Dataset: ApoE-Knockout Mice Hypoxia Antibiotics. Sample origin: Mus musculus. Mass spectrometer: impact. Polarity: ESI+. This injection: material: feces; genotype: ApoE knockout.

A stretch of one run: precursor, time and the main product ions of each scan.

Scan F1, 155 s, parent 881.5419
**DOMINANT (> 60 %)** 355.263	373.273
**MAJOR (25–60 %)** 353.247	371.257	389.268	407.279
**MINOR (5–25 %)** 335.232	337.251	343.262	354.250	356.264	357.277	372.257	374.277	390.274	391.282	408.282	455.319

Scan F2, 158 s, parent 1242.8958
**DOMINANT (> 60 %)** 373.275
**MAJOR (25–60 %)** 426.322
**MINOR (5–25 %)** 355.264	374.278	391.285	427.325	817.582	818.585
**TRACE (≤ 5 %)** 356.267	375.281	392.287	431.277	799.571	800.573	819.587

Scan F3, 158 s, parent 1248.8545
**DOMINANT (> 60 %)** 373.274	431.277
**MAJOR (25–60 %)** 374.277	426.321	427.324	839.562
**MINOR (5–25 %)** 355.263	356.266	375.281	391.284	392.287	428.326	432.280	449.287	817.579	818.585	819.586	840.565

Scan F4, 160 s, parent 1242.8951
**DOMINANT (> 60 %)** 373.274	426.322
**MAJOR (25–60 %)** 355.263	817.580
**MINOR (5–25 %)** 356.267	374.277	391.284	427.324	799.569	818.583
**TRACE (≤ 5 %)** 375.280	392.288	428.326	431.276	800.576	819.586	834.603	835.609

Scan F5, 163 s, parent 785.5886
**DOMINANT (> 60 %)** 184.074
**MAJOR (25–60 %)** 357.279
**MINOR (5–25 %)** 132.098	149.131	153.094	161.133	165.113	180.103	185.075	221.156	229.157	229.192	313.145	339.264	358.283	373.279
**TRACE (≤ 5 %)** 181.082	247.167

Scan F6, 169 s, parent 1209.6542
**DOMINANT (> 60 %)** 615.314	617.328
**MAJOR (25–60 %)** 313.152	616.319
**MINOR (5–25 %)** 314.155	315.168	325.152	326.155	618.333	619.343
**TRACE (≤ 5 %)** 184.071	202.085	203.093	303.174	327.166	490.225	615.212	620.344

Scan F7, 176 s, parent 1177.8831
**DOMINANT (> 60 %)** 357.279
**MAJOR (25–60 %)** 358.280
**MINOR (5–25 %)** 184.072	243.211	339.268	359.285	373.272	375.287	376.286	787.600
**TRACE (≤ 5 %)** 146.979	244.219	247.172	355.268	605.529	782.566	783.565	786.597

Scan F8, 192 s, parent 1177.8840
**DOMINANT (> 60 %)** 357.279
**MINOR (5–25 %)** 339.268	358.282	375.289	785.590	786.594
**TRACE (≤ 5 %)** 359.286	376.292	767.577

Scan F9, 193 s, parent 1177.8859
**DOMINANT (> 60 %)** 357.280	358.284
**MAJOR (25–60 %)** 375.290	785.592
**MINOR (5–25 %)** 339.269	357.901	359.286	376.293	767.581	786.595
**TRACE (≤ 5 %)** 195.138	243.211	340.272	358.247	393.300	768.584	787.597

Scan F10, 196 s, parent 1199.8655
**DOMINANT (> 60 %)** 415.282
**MAJOR (25–60 %)** 416.285	433.293
**MINOR (5–25 %)** 413.267	414.270	434.296	807.573	808.574
**TRACE (≤ 5 %)** 417.288	809.577

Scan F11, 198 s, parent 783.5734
**DOMINANT (> 60 %)** 355.263
**MAJOR (25–60 %)** 184.074	337.252	356.266	357.277	373.274
**MINOR (5–25 %)** 319.243	338.256	358.282	374.275
**TRACE (≤ 5 %)** 147.115	159.116	235.169	241.161	247.166	285.222	321.253	339.267

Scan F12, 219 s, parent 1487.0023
**DOMINANT (> 60 %)** 496.340
**MAJOR (25–60 %)** 991.670
**MINOR (5–25 %)** 104.107	184.075	497.342	992.675	993.678
**TRACE (≤ 5 %)** 478.329	498.344	510.353	599.440

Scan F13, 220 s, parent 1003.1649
**DOMINANT (> 60 %)** 104.107	496.339	518.320
**MAJOR (25–60 %)** 184.074	459.249	497.341	519.326
**MINOR (5–25 %)** 86.098	460.249	461.256	478.331	510.355	520.324	991.665	992.672
**TRACE (≤ 5 %)** 124.999	479.326	1003.160

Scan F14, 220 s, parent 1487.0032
**DOMINANT (> 60 %)** 496.338
**MAJOR (25–60 %)** 497.342	991.668
**MINOR (5–25 %)** 104.106	184.074	478.328	498.337	518.322	519.298	519.327	992.670	993.676
**TRACE (≤ 5 %)** 198.091	459.249	496.244	1011.641	1013.659	1039.686

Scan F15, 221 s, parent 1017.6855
**DOMINANT (> 60 %)** 184.074
**MAJOR (25–60 %)** 496.339	522.354
**MINOR (5–25 %)** 104.107	497.341	518.319	523.358	1017.685
**TRACE (≤ 5 %)** 185.077	459.247	478.325	498.345	519.322	524.356	544.334

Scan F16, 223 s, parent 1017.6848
**DOMINANT (> 60 %)** 184.073
**MAJOR (25–60 %)** 496.336	522.355
**MINOR (5–25 %)** 185.074	459.225	478.328	497.342	518.320	519.327	523.367	545.340	1017.696
**TRACE (≤ 5 %)** 104.108	126.056	313.279	504.340	523.337	544.342

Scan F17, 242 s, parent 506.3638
**DOMINANT (> 60 %)** 184.075
**MAJOR (25–60 %)** 104.108	125.001	506.359
**MINOR (5–25 %)** 86.099	105.076	109.098	135.120	139.121	161.057	166.065	181.027	211.147	240.102	241.103	333.207	503.365	504.370

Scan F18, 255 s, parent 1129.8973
**DOMINANT (> 60 %)** 359.293
**MINOR (5–25 %)** 177.163	341.284	342.288	360.297
**TRACE (≤ 5 %)** 135.118	149.132	163.147	191.179	195.137	205.195	209.154	223.170	245.224	249.185	323.274	361.299	754.534

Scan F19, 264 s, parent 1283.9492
**DOMINANT (> 60 %)** 184.074
**MAJOR (25–60 %)** 524.369	760.582
**MINOR (5–25 %)** 104.106	185.078	525.373	546.350	761.581	1283.946
**TRACE (≤ 5 %)** 258.114	487.276	506.362	524.229	526.386	547.356	758.570	762.596	808.581

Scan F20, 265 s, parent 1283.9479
**DOMINANT (> 60 %)** 184.074
**MINOR (5–25 %)** 104.107	185.078	524.372	525.373	546.350	760.584	761.590	1283.947
**TRACE (≤ 5 %)** 125.000	204.098	506.360	547.345	754.551	758.565	762.591	763.599	808.584

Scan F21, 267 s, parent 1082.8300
**DOMINANT (> 60 %)** 782.566
**MAJOR (25–60 %)** 146.982	723.491	783.570
**MINOR (5–25 %)** 86.098	577.519	599.501	600.503	721.475	724.497	780.549	781.553	784.573
**TRACE (≤ 5 %)** 164.994	578.522	601.507	725.503	782.423

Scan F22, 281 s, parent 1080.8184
**DOMINANT (> 60 %)** 782.565
**MAJOR (25–60 %)** 146.982	723.489	783.565
**MINOR (5–25 %)** 577.517	599.501	600.500	724.494	780.548	781.553	782.451	784.574
**TRACE (≤ 5 %)** 164.995	184.074	597.484	598.487	725.500	785.577

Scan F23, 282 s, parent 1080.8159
**DOMINANT (> 60 %)** 782.565
**MAJOR (25–60 %)** 146.982	723.492	783.570
**MINOR (5–25 %)** 86.096	577.516	597.482	599.498	600.504	724.493	780.548	784.574
**TRACE (≤ 5 %)** 164.992	578.515	721.480	722.482	725.496	781.547

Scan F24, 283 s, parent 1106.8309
**DOMINANT (> 60 %)** 808.580	809.586
**MAJOR (25–60 %)** 146.982	625.513	749.510	750.513	810.590
**MINOR (5–25 %)** 86.098	164.995	603.537	626.518	723.501	745.478	751.521	752.517	782.569	784.573	811.590

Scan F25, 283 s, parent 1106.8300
**DOMINANT (> 60 %)** 808.583
**MAJOR (25–60 %)** 146.982	749.507	809.588
**MINOR (5–25 %)** 164.994	245.223	603.536	625.517	626.518	627.519	724.510	749.434	750.514	751.511	752.521	782.561	810.589	811.605

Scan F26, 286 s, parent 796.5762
**DOMINANT (> 60 %)** 184.072
**MAJOR (25–60 %)** 146.983	538.518
**MINOR (5–25 %)** 86.098	137.127	147.984	277.226	308.284	521.531	525.363	539.530	599.494	603.529	613.497	625.575	737.513	739.479	782.559

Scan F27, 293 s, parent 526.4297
**DOMINANT (> 60 %)** 184.074
**MAJOR (25–60 %)** 104.107	133.087
**MINOR (5–25 %)** 89.064	124.999	133.065	143.012	177.112	185.074	195.122	198.099	268.268	283.181	296.725	303.108	327.203	341.308	421.091

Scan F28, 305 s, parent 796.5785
**DOMINANT (> 60 %)** 184.074
**MAJOR (25–60 %)** 146.982
**MINOR (5–25 %)** 164.991	184.030	185.072	538.531	539.523	592.531	599.498	613.436	613.518	614.517	737.498	738.509	739.487	749.504	782.569	796.577

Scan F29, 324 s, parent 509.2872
**DOMINANT (> 60 %)** 509.289
**MINOR (5–25 %)** 326.163	373.206	506.359
**TRACE (≤ 5 %)** 147.079	150.136	184.888	227.143	237.121	243.055	249.143	272.102	286.136	321.147	378.991	385.208	399.127	495.271

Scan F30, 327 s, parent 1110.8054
**DOMINANT (> 60 %)** 782.566
**MAJOR (25–60 %)** 146.982	723.494	783.564
**MINOR (5–25 %)** 164.994	577.524	578.522	597.493	599.502	600.505	724.497	780.543	781.550	784.571	808.544	808.582	809.593	834.611

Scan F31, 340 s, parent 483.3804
**DOMINANT (> 60 %)** 483.379
**MAJOR (25–60 %)** 321.275
**MINOR (5–25 %)** 137.093	147.115	341.205	360.274	412.295	468.404	481.376

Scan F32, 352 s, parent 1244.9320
**DOMINANT (> 60 %)** 782.566
**MAJOR (25–60 %)** 723.490	780.553	783.569
**MINOR (5–25 %)** 146.981	577.517	597.486	599.502	600.503	721.477	722.480	724.495	781.555	783.465	784.572
**TRACE (≤ 5 %)** 184.075	725.497	782.418

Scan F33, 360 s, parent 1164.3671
**DOMINANT (> 60 %)** 184.074
**MAJOR (25–60 %)** 782.563
**MINOR (5–25 %)** 146.983	185.074	307.308	599.503	600.511	625.521	721.471	723.494	724.488	760.574	761.584	780.542	781.549	783.563	808.580	810.565

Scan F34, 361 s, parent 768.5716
**DOMINANT (> 60 %)** 184.074
**MAJOR (25–60 %)** 146.983
**MINOR (5–25 %)** 86.095	185.078	565.515	585.504	587.511	588.507	707.496	709.505	711.488	712.506	766.540	766.574
**TRACE (≤ 5 %)** 186.080	265.256	566.522	597.464

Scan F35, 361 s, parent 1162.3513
**DOMINANT (> 60 %)** 184.073
**MAJOR (25–60 %)** 185.078	780.548	782.567
**MINOR (5–25 %)** 146.985	165.127	253.195	721.479	723.489	752.515	754.529	760.573	761.586	781.555	783.569	786.599	808.580	809.583

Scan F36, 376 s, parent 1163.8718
**DOMINANT (> 60 %)** 184.074
**MAJOR (25–60 %)** 782.568
**MINOR (5–25 %)** 86.096	146.981	185.076	599.499	722.472	723.486	724.494	760.581	770.567	780.549	781.540	783.567	784.563	808.584	810.585	811.601

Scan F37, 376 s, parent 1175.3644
**DOMINANT (> 60 %)** 184.074
**MAJOR (25–60 %)** 780.545	782.567	783.569	808.574
**MINOR (5–25 %)** 146.985	164.992	185.077	599.517	625.510	627.521	722.480	749.505	770.570	781.557	808.519	809.589	810.589

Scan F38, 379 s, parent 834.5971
**DOMINANT (> 60 %)** 146.983	184.075	834.593
**MAJOR (25–60 %)** 629.548	651.532	775.524	776.530
**MINOR (5–25 %)** 164.988	184.039	185.076	631.554	647.501	651.405	651.599	652.531	653.526	653.641	774.499

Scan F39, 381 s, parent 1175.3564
**DOMINANT (> 60 %)** 184.074
**MAJOR (25–60 %)** 780.549	782.565	783.574	786.594	808.587
**MINOR (5–25 %)** 146.983	597.488	625.525	721.489	722.492	723.500	724.487	749.504	757.461	760.584	806.571	809.569

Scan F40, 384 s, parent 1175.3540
**DOMINANT (> 60 %)** 184.074
**MINOR (5–25 %)** 86.099	146.980	185.079	597.495	625.510	723.497	760.584	774.593	780.558	781.565	782.563	783.562	786.601	788.602	808.578	809.593	810.590

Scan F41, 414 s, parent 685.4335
**DOMINANT (> 60 %)** 685.433
**MAJOR (25–60 %)** 300.286
**MINOR (5–25 %)** 93.068	109.065	114.094	247.249	264.268	265.251	282.278	283.279	313.267	324.220	359.031	452.271	496.269	666.451	666.641	667.631

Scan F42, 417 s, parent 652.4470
**DOMINANT (> 60 %)** 218.154	435.299
**MAJOR (25–60 %)** 436.304
**MINOR (5–25 %)** 219.155	264.268	265.273	282.279	300.293	437.308
**TRACE (≤ 5 %)** 94.075	95.084	97.093	252.270	268.265	283.286	438.303	636.630	650.635

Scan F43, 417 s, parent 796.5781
**DOMINANT (> 60 %)** 184.074
**MAJOR (25–60 %)** 146.983	613.516
**MINOR (5–25 %)** 86.098	104.113	123.083	164.996	185.075	265.253	591.536	613.339	614.524	625.513	721.476	737.513	738.518	782.567	796.576

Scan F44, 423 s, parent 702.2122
**DOMINANT (> 60 %)** 184.076	223.065	299.061	355.069
**MAJOR (25–60 %)** 167.056	225.044	285.010	341.017	356.072	357.070	359.028	373.081	429.088
**MINOR (5–25 %)** 224.065	281.052	300.063	303.019	360.029

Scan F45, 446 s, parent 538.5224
**DOMINANT (> 60 %)** 264.268	282.278
**MINOR (5–25 %)** 236.238	252.270	265.270	281.293	283.280	299.308	536.629
**TRACE (≤ 5 %)** 95.090	117.089	187.876	253.273	256.245	300.291	310.312	449.151	521.537

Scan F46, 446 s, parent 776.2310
**DOMINANT (> 60 %)** 184.074	299.061	355.069
**MAJOR (25–60 %)** 223.065	285.012	356.071	359.029	371.101	429.087
**MINOR (5–25 %)** 167.053	225.044	281.052	300.064	301.060	357.070	360.030	373.079	415.033

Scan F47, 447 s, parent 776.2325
**DOMINANT (> 60 %)** 184.076	355.070
**MAJOR (25–60 %)** 223.064	285.011	299.062	356.070	359.029	371.102
**MINOR (5–25 %)** 225.042	281.051	300.062	341.023	357.071	360.029	361.024	373.077	429.087	431.089

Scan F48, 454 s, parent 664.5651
**DOMINANT (> 60 %)** 664.570
**MAJOR (25–60 %)** 600.573
**MINOR (5–25 %)** 68.886	97.093	99.071	115.075	164.107	176.113	233.176	268.272	304.257	314.259	318.278	376.286	405.346	495.293	598.546	601.567

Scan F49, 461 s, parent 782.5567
**DOMINANT (> 60 %)** 184.074
**MAJOR (25–60 %)** 146.982
**MINOR (5–25 %)** 87.048	97.103	115.077	146.963	165.093	176.103	176.140	185.083	554.352	577.514	599.499	645.600	690.461	721.484	723.493	782.551

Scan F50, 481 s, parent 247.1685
**DOMINANT (> 60 %)** 124.088
**MAJOR (25–60 %)** 148.087
**MINOR (5–25 %)** 107.061	108.065	125.092	165.115	189.115
**TRACE (≤ 5 %)** 118.064	125.069	138.093	145.080	149.116	150.072	159.097	166.117	173.083	186.093	189.139
